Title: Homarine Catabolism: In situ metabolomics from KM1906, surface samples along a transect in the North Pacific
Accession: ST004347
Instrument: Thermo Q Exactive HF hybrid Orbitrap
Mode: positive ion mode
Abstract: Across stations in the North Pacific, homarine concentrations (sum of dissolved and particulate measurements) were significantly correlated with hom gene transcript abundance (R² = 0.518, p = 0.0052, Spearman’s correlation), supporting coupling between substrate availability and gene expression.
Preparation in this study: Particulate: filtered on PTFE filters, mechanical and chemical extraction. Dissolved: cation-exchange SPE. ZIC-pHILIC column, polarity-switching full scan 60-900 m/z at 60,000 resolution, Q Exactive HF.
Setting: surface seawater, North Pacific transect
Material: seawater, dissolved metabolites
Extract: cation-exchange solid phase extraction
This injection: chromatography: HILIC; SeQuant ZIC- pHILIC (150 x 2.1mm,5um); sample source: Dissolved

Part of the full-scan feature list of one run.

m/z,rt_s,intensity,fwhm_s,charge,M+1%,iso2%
99.056,261,8.8e4,42,-,-,-
112.062,264,8.8e4,25,-,-,-
81.045,265,1.1e5,493,-,-,-
62.982,269,8.1e4,35,-,-,-
383.153,270,8.5e4,40,-,-,-
112.062,278,2.5e5,3,-,-,-
100.076,279,2.3e5,27,-,-,-
111.056,279,9.6e4,119,-,-,-
85.051,280,5.1e5,20,-,-,-
273.089,281,7.7e4,33,-,-,-
297.050,283,1.7e5,209,-,-,-
128.954,287,2.5e5,22,-,-,-
100.076,288,2.1e5,20,1,7,-
96.045,291,1.4e6,28,1,6,-
136.062,297,9.2e4,32,-,-,-
107.967,307,2.1e5,17,-,-,-
100.076,311,1.6e5,6,-,-,-
143.083,311,9.6e4,4,-,-,-
107.967,312,2.3e5,30,-,-,-
136.994,314,4.4e5,23,-,-,-
138.055,317,2.1e5,6,-,-,-
220.133,317,7.6e4,167,-,-,-
339.345,318,1.6e5,59,-,-,-
136.994,321,3.7e5,12,-,-,-
98.090,321,7.4e4,6,-,-,-
292.014,322,1.1e5,199,-,-,-
112.076,322,9.9e4,19,-,-,-
338.342,323,6.6e5,511,-,-,-
97.084,323,3.6e5,8,-,-,-
239.139,325,4.9e5,283,-,-,-
265.004,325,2.7e5,330,-,-,-
143.083,326,1.0e6,10,-,-,-
257.153,326,7.8e4,37,-,-,-
192.944,326,7.5e4,45,-,-,-
97.084,327,3.1e5,4,-,-,-
88.076,328,5.4e5,5,-,-,-
87.092,330,2.3e5,28,-,-,-
520.355,330,1.2e5,11,-,-,-
88.076,330,6.3e5,24,-,-,-
284.197,330,3.8e5,94,-,-,-
97.084,330,3.6e5,4,-,-,-
98.091,330,1.0e5,9,-,-,-
83.061,332,3.6e6,649,-,-,-
166.098,333,9.0e4,337,-,-,-
135.097,334,1.5e5,11,-,-,-
97.084,335,3.9e5,5,-,-,-
181.102,339,3.0e5,30,-,-,-
199.127,339,2.0e5,29,-,-,-
135.096,339,1.9e5,4,-,-,-
274.274,339,8.7e4,403,-,-,-
134.090,339,7.7e4,31,-,-,-
313.143,340,8.8e4,259,-,-,-
138.055,341,6.6e5,32,-,-,-
97.084,341,4.6e5,5,-,-,-
98.097,341,1.4e5,180,-,-,-
141.113,341,9.1e4,78,-,-,-
119.061,341,7.4e4,22,-,-,-
141.074,342,6.1e7,34,1,5,2
142.080,342,1.8e7,34,1,8,1
140.068,342,2.6e5,32,-,-,-
98.091,343,1.3e5,13,-,-,-
72.081,345,6.3e5,29,-,-,-
115.123,345,4.2e5,185,-,-,-
143.078,345,3.3e5,33,1,11,-
112.062,345,2.0e5,9,-,-,-
135.097,345,1.8e5,14,-,-,-
95.061,345,1.4e5,89,-,-,-
119.061,345,8.5e4,10,-,-,-
111.056,345,7.8e4,38,-,-,-
100.076,346,2.0e5,56,-,-,-
130.159,348,2.6e5,118,-,-,-
241.155,350,8.1e4,317,-,-,-
341.104,351,5.4e5,112,-,-,-
212.074,351,8.7e4,17,-,-,-
92.037,352,7.7e5,93,-,-,-
118.123,354,1.5e5,22,-,-,-
61.040,355,7.0e5,27,-,-,-
72.081,355,5.3e5,79,-,-,-
97.077,356,9.9e4,161,-,-,-
87.092,360,2.6e5,184,-,-,-
112.076,360,1.1e5,84,-,-,-
88.076,361,6.2e5,85,-,-,-
96.081,361,5.0e5,122,-,-,-
207.124,361,3.1e5,527,-,-,-
132.102,361,2.8e5,169,-,-,-
84.064,361,2.0e5,478,-,-,-
128.131,366,9.7e4,26,-,-,-
174.137,368,2.0e5,36,1,14,-
100.076,371,1.6e5,5,-,-,-
61.040,375,2.0e5,16,-,-,-
131.118,380,1.7e5,9,-,-,-
247.167,384,1.2e6,358,-,-,-
131.118,387,1.8e5,151,-,-,-
76.076,391,1.3e5,4,-,-,-
89.108,393,1.8e5,73,-,-,-
125.071,394,2.4e5,50,-,-,-
112.062,394,1.6e5,17,-,-,-
99.056,395,2.2e5,17,-,-,-
130.159,395,2.2e5,218,-,-,-
124.087,396,6.8e5,265,-,-,-
128.954,396,3.1e5,83,-,-,-
149.023,396,2.5e5,1308,-,-,-
75.100,396,2.2e5,33,-,-,-
248.170,396,1.5e5,326,-,-,-
86.061,396,1.4e5,156,-,-,-
99.056,400,2.0e5,14,-,-,-
64.017,402,1.1e5,113,-,-,-
336.326,406,8.2e4,6,-,-,-
245.981,413,1.5e5,26,-,-,-
225.207,413,1.3e5,152,-,-,-
287.007,418,1.6e5,25,-,-,-
269.057,418,8.0e4,21,-,-,-
76.076,419,3.9e6,25,1,4,-
116.052,422,1.1e5,22,-,-,-
118.052,423,1.0e5,16,-,-,-
117.049,426,5.0e6,23,1,2,2
233.090,426,1.2e5,17,-,-,-
139.030,427,1.4e5,22,-,-,-
72.081,429,4.5e5,4,-,-,-
97.084,430,2.0e5,15,-,-,-
100.937,439,9.5e4,19,-,-,-
91.030,440,7.6e4,11,-,-,-
181.012,441,4.7e7,23,1,3,-
92.037,441,7.4e5,14,-,-,-
88.076,441,5.1e5,4,-,-,-
62.982,441,1.6e5,52,-,-,-
119.992,441,1.2e5,20,-,-,-
180.008,442,9.3e5,23,-,-,-
165.988,442,8.5e4,19,-,-,-
88.076,445,5.3e5,6,-,-,-
62.061,447,6.2e5,91,-,-,-
89.108,447,2.1e5,151,-,-,-
272.970,448,1.6e5,232,-,-,-
240.142,448,7.4e4,112,-,-,-
163.133,448,2.4e5,875,-,-,-
141.114,448,1.3e5,138,-,-,-
125.071,449,2.1e5,49,-,-,-
176.139,449,1.7e5,21,-,-,-
391.284,449,1.4e5,1316,-,-,-
118.087,450,9.7e7,21,1,6,-
124.100,450,1.4e7,20,-,-,-
133.099,450,4.1e5,20,-,-,-
123.097,450,3.8e5,19,-,-,-
167.154,450,1.5e5,187,-,-,-
126.104,451,1.0e5,5,-,-,-
160.097,451,7.4e4,18,-,-,-
119.084,452,3.5e5,20,-,-,-
123.103,452,1.4e5,17,-,-,-
259.997,452,1.3e5,20,-,-,-
171.113,454,9.2e5,215,1,10,-
87.094,454,1.8e5,19,-,-,-
118.421,454,9.9e4,12,-,-,-
117.754,454,9.5e4,18,-,-,-
88.076,455,5.1e5,418,-,-,-
111.092,455,4.8e5,102,-,-,-
218.970,456,2.3e5,22,-,-,-
92.037,458,6.8e5,157,-,-,-
139.143,458,1.4e5,8,1,18,-
123.097,462,9.2e4,4,-,-,-
72.081,464,5.1e5,104,-,-,-
100.076,464,2.4e5,104,1,7,-
112.062,464,1.9e5,15,-,-,-
194.085,467,2.6e5,236,-,-,-
128.071,467,1.1e5,14,-,-,-
139.143,470,2.0e5,21,-,-,-
146.081,470,1.1e5,25,-,-,-
97.077,470,8.6e4,143,-,-,-
128.071,473,1.2e5,10,-,-,-
96.081,478,2.4e5,8,-,-,-
191.090,480,1.5e5,20,1,9,-
127.050,480,9.5e4,17,-,-,-
138.055,481,1.4e5,21,1,11,-
125.071,483,1.6e5,14,-,-,-
208.116,484,1.8e5,20,1,12,-
127.050,484,9.1e4,5,-,-,-
96.081,487,2.3e5,7,-,-,-
128.954,489,5.1e5,84,-,-,-
125.071,490,1.5e5,5,-,-,-
96.081,495,2.2e5,12,-,-,-
125.071,496,1.7e5,23,-,-,-
222.113,497,1.5e5,21,-,-,-
105.074,502,1.6e5,193,-,-,-
139.050,502,9.2e4,6,-,-,-
96.081,505,2.1e5,6,-,-,-
124.898,507,2.6e5,23,-,-,-
112.062,507,2.2e5,12,-,-,-
100.076,507,2.2e5,11,-,-,-
152.057,507,9.9e4,23,-,-,-
127.073,507,8.8e4,168,-,-,-
162.113,507,8.0e4,20,-,-,-
155.054,508,5.5e6,20,1,4,-
104.071,508,3.4e6,238,-,-,-
122.081,508,1.9e6,20,-,-,-
177.036,508,8.1e5,24,-,-,-
190.107,508,5.6e5,180,-,-,-
200.112,508,2.8e5,21,1,7,-
126.895,508,2.5e5,22,-,-,-
75.100,508,2.2e5,27,-,-,-
102.128,508,1.5e5,77,-,-,-
154.057,508,1.2e5,19,-,-,-
